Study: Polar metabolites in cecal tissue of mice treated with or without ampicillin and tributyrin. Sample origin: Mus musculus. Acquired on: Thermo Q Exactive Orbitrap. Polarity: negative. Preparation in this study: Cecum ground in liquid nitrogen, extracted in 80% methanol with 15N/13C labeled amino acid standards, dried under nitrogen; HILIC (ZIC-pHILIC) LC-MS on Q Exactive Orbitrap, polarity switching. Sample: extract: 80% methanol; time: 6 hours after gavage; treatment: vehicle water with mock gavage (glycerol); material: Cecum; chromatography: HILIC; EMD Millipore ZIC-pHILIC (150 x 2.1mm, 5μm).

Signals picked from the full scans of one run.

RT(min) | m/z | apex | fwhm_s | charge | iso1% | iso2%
16.08 | 628.057 | 1.3e5 | 17 | 1 | 22 | 8
16.08 | 659.041 | 1.1e5 | 12 | 1 | 18 | -
16.08 | 675.015 | 4.9e4 | 12 | 1 | 19 | -
16.08 | 848.095 | 4.1e4 | 11 | 1 | 23 | -
16.08 | 870.077 | 3.5e4 | 10 | 1 | 21 | -
16.11 | 122.025 | 1.3e5 | 41 | - | - | -
16.11 | 120.981 | 9.8e4 | 15 | - | - | -
16.11 | 247.984 | 4.6e4 | 13 | - | - | -
16.11 | 217.119 | 3.8e4 | 15 | - | - | -
16.11 | 421.064 | 3.1e4 | 11 | - | - | -
16.11 | 171.041 | 3.0e4 | 27 | - | - | -
16.11 | 260.125 | 3.0e4 | 19 | - | - | -
16.11 | 338.989 | 2.8e4 | 13 | - | - | -
16.11 | 135.051 | 2.8e4 | 52 | - | - | -
16.12 | 839.093 | 9.2e4 | 13 | 1 | 29 | -
16.12 | 632.101 | 6.7e4 | 10 | 1 | 16 | -
16.12 | 644.030 | 6.4e4 | 17 | 1 | 26 | 12
16.12 | 443.047 | 5.3e4 | 13 | 1 | 13 | 7
16.12 | 855.066 | 4.3e4 | 13 | 1 | 25 | 19
16.12 | 654.083 | 3.6e4 | 10 | - | - | -
16.12 | 684.052 | 3.3e4 | 13 | - | - | -
16.12 | 710.048 | 2.8e4 | 13 | 1 | 27 | -
16.14 | 192.018 | 3.0e5 | 15 | - | - | -
16.15 | 817.111 | 6.1e4 | 11 | 1 | 20 | -
16.15 | 632.072 | 4.5e4 | 15 | 1 | 23 | -
16.15 | 659.150 | 3.2e4 | 11 | 1 | 21 | -
16.17 | 253.050 | 5.0e4 | 17 | - | - | -
16.17 | 259.013 | 3.3e4 | 35 | - | - | -
16.18 | 562.084 | 3.6e4 | 10 | - | - | -
16.18 | 584.067 | 3.1e4 | 10 | - | - | -
16.18 | 774.070 | 2.8e4 | 17 | 1 | 29 | -
16.21 | 112.052 | 2.5e5 | 194 | - | - | -
16.21 | 220.988 | 4.6e4 | 41 | - | - | -
16.21 | 558.077 | 1.2e5 | 10 | 1 | 17 | -
16.21 | 573.216 | 6.3e4 | 17 | - | - | -
16.21 | 441.069 | 3.7e4 | 27 | - | - | -
16.24 | 243.027 | 1.1e5 | 21 | - | - | -
16.24 | 175.025 | 6.5e4 | 25 | - | - | -
16.24 | 219.978 | 5.7e4 | 17 | - | - | -
16.24 | 68.051 | 4.8e4 | 11 | - | - | -
16.24 | 194.025 | 3.7e4 | 17 | - | - | -
16.24 | 125.900 | 3.6e4 | 12 | - | - | -
16.24 | 143.071 | 2.9e4 | 85 | - | - | -
16.24 | 769.076 | 5.4e4 | 15 | 1 | 18 | -
16.24 | 695.088 | 3.2e4 | 14 | 1 | 25 | -
16.24 | 785.050 | 2.9e4 | 15 | - | - | -
16.27 | 115.044 | 1.4e5 | 19 | - | - | -
16.27 | 190.018 | 1.0e5 | 21 | - | - | -
16.27 | 222.008 | 9.8e4 | 13 | - | - | -
16.27 | 110.025 | 3.3e4 | 168 | - | - | -
16.28 | 488.059 | 1.5e5 | 14 | 1 | 14 | -
16.28 | 589.025 | 3.9e4 | 25 | - | - | -
16.28 | 514.050 | 3.7e4 | 12 | - | - | -
16.28 | 526.016 | 3.0e4 | 14 | - | - | -
16.30 | 59.014 | 1.9e5 | 19 | - | - | -
16.30 | 167.997 | 6.5e4 | 17 | - | - | -
16.30 | 204.051 | 4.6e4 | 15 | - | - | -
16.31 | 510.042 | 5.7e4 | 16 | 1 | 16 | -
16.33 | 239.034 | 1.1e5 | 16 | - | - | -
16.34 | 630.238 | 6.2e4 | 14 | 1 | 28 | -
16.34 | 467.092 | 5.9e4 | 14 | 1 | 17 | -
16.37 | 281.031 | 2.6e5 | 18 | - | - | -
16.37 | 444.033 | 7.8e4 | 16 | 1 | 10 | 2
16.37 | 458.166 | 5.6e4 | 14 | 1 | 16 | -
16.37 | 481.989 | 4.4e4 | 18 | 1 | 8 | 8
16.37 | 460.008 | 3.7e4 | 16 | 1 | 14 | -
16.40 | 317.147 | 9.4e4 | 16 | - | - | -
16.40 | 318.987 | 4.4e4 | 20 | - | - | -
16.40 | 217.989 | 4.3e4 | 23 | - | - | -
16.40 | 125.900 | 2.8e4 | 10 | - | - | -
16.41 | 466.014 | 4.8e4 | 16 | 1 | 13 | -
16.43 | 303.013 | 8.9e4 | 21 | - | - | -
16.43 | 61.008 | 4.1e4 | 12 | - | - | -
16.46 | 207.999 | 2.3e5 | 23 | - | - | -
16.46 | 193.035 | 2.1e5 | 21 | - | - | -
16.46 | 253.050 | 5.8e4 | 18 | - | - | -
16.46 | 223.973 | 5.2e4 | 25 | - | - | -
16.46 | 177.040 | 4.8e4 | 29 | - | - | -
16.46 | 130.984 | 4.2e4 | 76 | - | - | -
16.46 | 253.992 | 3.2e4 | 23 | - | - | -
16.50 | 233.078 | 2.2e5 | 16 | 1 | 9 | -
16.50 | 196.000 | 4.8e4 | 35 | - | - | -
16.50 | 160.976 | 4.1e4 | 80 | - | - | -
16.50 | 293.176 | 3.8e4 | 162 | - | - | -
16.53 | 170.021 | 5.5e4 | 18 | - | - | -
16.53 | 125.900 | 2.8e4 | 12 | - | - | -
16.56 | 160.025 | 1.0e5 | 18 | - | - | -
16.56 | 150.983 | 4.6e4 | 80 | - | - | -
16.56 | 172.958 | 4.1e4 | 18 | - | - | -
16.56 | 118.966 | 3.8e4 | 39 | - | - | -
16.56 | 159.979 | 3.8e4 | 39 | - | - | -
16.59 | 322.045 | 2.1e5 | 16 | 1 | 8 | -
16.59 | 128.960 | 1.0e5 | 25 | - | - | -
16.59 | 116.929 | 8.5e4 | 25 | - | - | -
16.59 | 185.007 | 6.2e4 | 39 | - | - | -
16.59 | 291.072 | 5.6e4 | 12 | - | - | -
16.59 | 238.128 | 3.3e4 | 43 | - | - | -
16.59 | 194.906 | 2.9e4 | 25 | - | - | -
16.63 | 219.062 | 3.3e4 | 14 | - | - | -
16.66 | 194.997 | 5.9e4 | 20 | - | - | -
16.66 | 190.036 | 3.5e4 | 25 | - | - | -
16.66 | 125.900 | 3.0e4 | 8 | - | - | -
16.67 | 610.167 | 4.7e4 | 20 | - | - | -
16.69 | 106.041 | 2.2e5 | 10 | - | - | -
16.69 | 107.036 | 6.4e4 | 10 | - | - | -
16.69 | 259.971 | 4.3e4 | 21 | - | - | -
16.70 | 467.035 | 2.9e4 | 16 | 1 | 12 | -
16.72 | 254.982 | 1.8e5 | 25 | - | - | -
16.72 | 237.989 | 1.2e5 | 16 | - | - | -
16.72 | 105.019 | 1.1e5 | 21 | - | - | -
16.72 | 326.989 | 3.4e4 | 12 | - | - | -
16.76 | 259.022 | 2.6e5 | 17 | 1 | 7 | -
16.76 | 60.009 | 1.2e5 | 145 | - | - | -
16.76 | 174.947 | 1.2e5 | 16 | - | - | -
16.76 | 167.002 | 4.7e4 | 12 | - | - | -
16.76 | 125.900 | 4.5e4 | 8 | - | - | -
16.76 | 112.017 | 3.0e4 | 43 | - | - | -
16.76 | 136.033 | 2.9e4 | 12 | - | - | -
16.76 | 565.014 | 4.3e4 | 14 | 1 | 16 | -
16.76 | 662.991 | 3.9e4 | 14 | 1 | 12 | -
16.79 | 254.913 | 1.2e5 | 15 | - | - | -
16.79 | 98.974 | 7.2e4 | 52 | - | - | -
16.79 | 170.997 | 6.7e4 | 58 | - | - | -
16.79 | 356.999 | 5.2e4 | 14 | - | - | -
16.79 | 236.903 | 4.3e4 | 10 | - | - | -
16.79 | 60.977 | 4.3e4 | 27 | - | - | -
16.79 | 261.038 | 2.9e4 | 14 | - | - | -
16.82 | 196.895 | 8.7e4 | 40 | - | - | -
16.82 | 198.918 | 7.5e4 | 33 | - | - | -
16.82 | 124.040 | 5.0e4 | 101 | - | - | -
16.85 | 90.028 | 1.1e5 | 262 | - | - | -
16.85 | 232.902 | 9.1e4 | 21 | - | - | -
16.85 | 110.036 | 6.4e4 | 8 | - | - | -
16.85 | 182.997 | 6.2e4 | 21 | - | - | -
16.85 | 136.052 | 4.3e4 | 6 | - | - | -
16.85 | 330.879 | 3.8e4 | 29 | - | - | -
16.85 | 210.008 | 3.7e4 | 14 | - | - | -
16.85 | 146.082 | 3.0e4 | 87 | - | - | -
16.86 | 763.193 | 1.1e5 | 15 | 1 | 27 | 8
16.89 | 73.001 | 2.8e5 | 8 | - | - | -
16.89 | 62.997 | 1.5e5 | 170 | - | - | -
16.89 | 216.928 | 1.5e5 | 35 | - | - | -
16.89 | 146.961 | 7.4e4 | 144 | - | - | -
16.89 | 168.991 | 6.0e4 | 15 | - | - | -
16.89 | 180.931 | 5.8e4 | 17 | - | - | -
16.89 | 89.941 | 3.7e4 | 48 | - | - | -
16.89 | 190.054 | 3.6e4 | 17 | - | - | -
16.89 | 665.216 | 1.0e5 | 17 | 1 | 27 | 8
16.89 | 711.221 | 9.8e4 | 17 | 1 | 30 | 9
16.89 | 560.141 | 7.7e4 | 17 | 1 | 23 | 5
16.89 | 450.839 | 4.3e4 | 27 | - | - | -
16.92 | 203.104 | 1.8e5 | 17 | - | - | -
16.92 | 314.905 | 9.9e4 | 21 | - | - | -
16.92 | 92.007 | 5.7e4 | 811 | - | - | -
16.92 | 548.818 | 2.9e4 | 19 | - | - | -
16.95 | 61.008 | 4.3e4 | 23 | - | - | -
16.96 | 629.136 | 6.8e4 | 17 | 1 | 24 | 7
16.98 | 274.025 | 2.8e5 | 12 | - | - | -
16.98 | 252.973 | 1.0e5 | 17 | - | - | -
16.98 | 116.035 | 8.7e4 | 172 | - | - | -
16.98 | 238.977 | 6.1e4 | 19 | - | - | -
16.98 | 159.011 | 4.0e4 | 17 | - | - | -
17.01 | 308.992 | 1.4e5 | 12 | - | - | -
17.01 | 230.991 | 1.3e5 | 21 | - | - | -
17.01 | 289.033 | 8.2e4 | 15 | - | - | -
17.01 | 119.035 | 4.1e4 | 616 | - | - | -
17.05 | 126.031 | 1.1e5 | 27 | - | - | -
17.05 | 115.040 | 1.1e5 | 296 | - | - | -
17.05 | 135.021 | 9.7e4 | 13 | - | - | -
17.05 | 142.051 | 5.4e4 | 37 | - | - | -
17.05 | 241.083 | 4.4e4 | 52 | - | - | -
17.08 | 132.965 | 1.5e5 | 15 | - | - | -
17.11 | 61.008 | 4.1e4 | 17 | - | - | -
17.14 | 153.000 | 9.7e4 | 33 | - | - | -
17.14 | 96.960 | 8.5e4 | 42 | - | - | -
17.14 | 170.997 | 5.8e4 | 64 | - | - | -
17.14 | 88.004 | 4.6e4 | 21 | - | - | -
17.14 | 146.082 | 3.0e4 | 190 | - | - | -
17.14 | 236.988 | 2.8e4 | 13 | - | - | -
17.15 | 625.950 | 2.3e5 | 19 | 1 | 12 | 3
17.15 | 603.966 | 8.7e4 | 17 | 1 | 11 | 4
17.15 | 723.919 | 5.4e4 | 17 | 1 | 22 | 13
17.15 | 647.931 | 5.1e4 | 19 | - | - | -
17.15 | 761.880 | 4.7e4 | 17 | 1 | 16 | 11
17.15 | 739.898 | 4.0e4 | 17 | 1 | 16 | 15
17.15 | 745.906 | 3.6e4 | 19 | - | - | -
17.18 | 573.964 | 2.0e5 | 19 | 1 | 24 | 14
17.18 | 527.971 | 1.7e5 | 19 | 1 | 11 | 4
17.18 | 641.922 | 1.3e5 | 19 | 1 | 12 | 11
17.18 | 543.945 | 1.1e5 | 19 | 1 | 11 | 7
17.18 | 663.905 | 6.2e4 | 19 | 1 | 16 | -
17.21 | 402.995 | 1.7e5 | 15 | - | - | -
17.21 | 74.025 | 6.3e4 | 21 | - | - | -
17.21 | 192.051 | 5.8e4 | 13 | - | - | -
17.21 | 114.989 | 3.3e4 | 17 | - | - | -
17.24 | 125.900 | 3.1e4 | 12 | - | - | -
17.27 | 146.010 | 4.9e4 | 15 | - | - | -
17.27 | 117.056 | 3.7e4 | 46 | - | - | -
17.27 | 163.025 | 3.3e4 | 48 | - | - | -
17.28 | 685.008 | 1.3e5 | 17 | 1 | 19 | 6
